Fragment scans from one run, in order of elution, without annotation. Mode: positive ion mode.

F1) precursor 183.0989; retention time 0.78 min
91.055:1 92.057:1 100.989:1 119.049:1 123.044:2 125.061:1 128.990:1 136.076:9 137.080:1 146.995:1 155.110:1 157.036:1 165.009:2 165.056:11 165.095:2 166.059:2 167.055:1 183.099:100

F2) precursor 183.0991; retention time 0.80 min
100.989:2 102.093:1 109.067:2 119.050:4 120.085:2 123.044:3 124.076:1 135.026:1 136.077:6 137.079:2 137.112:1 147.045:2 157.050:2 159.969:2 164.109:1 165.002:1 165.055:11 183.099:100

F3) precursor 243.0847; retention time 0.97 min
105.069:6 114.051:6 120.085:6 138.984:8 165.096:7 165.127:9 171.029:6 175.004:15 179.106:11 181.052:6 182.970:6 183.103:15 207.064:9 223.093:7 225.097:6 225.155:18 234.068:6 243.083:100

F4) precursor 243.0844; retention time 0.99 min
95.049:12 123.123:11 139.079:9 147.076:10 168.109:13 179.071:9 180.996:9 183.101:14 184.098:11 203.040:9 209.159:11 217.145:18 221.035:11 224.179:8 225.112:12 227.126:11 237.004:20 243.085:100

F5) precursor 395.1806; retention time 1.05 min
146.056:5 157.065:3 159.094:3 169.048:6 170.062:6 173.082:13 184.071:4 188.071:100 189.076:15 190.072:4 205.096:76 206.105:5 207.062:2 207.114:3 208.124:3 213.074:13 251.101:6 375.206:3

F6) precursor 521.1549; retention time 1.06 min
167.004:8 185.011:15 188.069:5 201.094:3 203.024:15 205.097:6 221.030:11 229.039:33 247.049:66 248.055:11 265.060:31 266.068:3 279.043:3 328.144:4 331.067:5 375.097:100 375.161:6 376.099:21

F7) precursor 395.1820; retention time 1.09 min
110.066:3 129.055:4 143.103:5 146.060:6 159.089:4 169.043:3 173.082:6 188.071:100 189.072:8 205.097:63 206.095:6 207.115:5 213.074:14 230.044:2 247.131:3 249.143:3 251.100:8 359.155:2

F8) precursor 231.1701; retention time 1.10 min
97.068:8 99.060:9 99.082:9 107.049:9 113.059:9 115.076:15 144.078:8 170.089:8 171.106:14 173.082:17 175.125:10 184.116:10 188.131:10 192.064:12 197.148:12 213.077:9 213.117:12 231.172:100

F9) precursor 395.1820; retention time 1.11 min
131.064:3 146.059:8 159.094:7 169.049:7 173.080:4 188.071:85 189.074:12 191.089:5 193.086:2 205.097:100 206.099:13 208.118:4 213.076:11 223.096:3 241.031:2 251.101:6 265.018:3 377.332:2

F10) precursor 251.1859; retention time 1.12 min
106.027:26 117.090:100 135.109:23 141.096:23 155.072:39 165.124:30 173.080:56 191.076:41 193.086:21 196.086:22 203.023:29 217.107:38 221.033:28 233.065:28 233.176:33 234.137:25 248.966:20 251.183:93

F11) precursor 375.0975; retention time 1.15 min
79.056:7 149.060:19 175.109:7 183.100:58 203.026:14 213.073:100 213.115:10 221.033:26 227.123:8 229.038:18 229.117:59 230.121:11 231.193:9 247.046:27 253.214:8 265.059:23 357.180:15 375.099:40

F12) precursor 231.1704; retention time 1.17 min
86.098:7 101.059:6 113.061:6 119.089:7 132.101:13 151.076:10 152.133:7 153.064:6 177.088:8 184.116:13 197.125:7 212.142:9 213.984:8 215.129:9 221.029:11 223.044:6 229.117:15 231.170:100

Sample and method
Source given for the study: Homo sapiens
MS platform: maXis
Preparation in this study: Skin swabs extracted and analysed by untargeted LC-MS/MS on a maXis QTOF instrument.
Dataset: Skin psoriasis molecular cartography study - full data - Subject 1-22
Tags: Skin, Psoriasis
Accession: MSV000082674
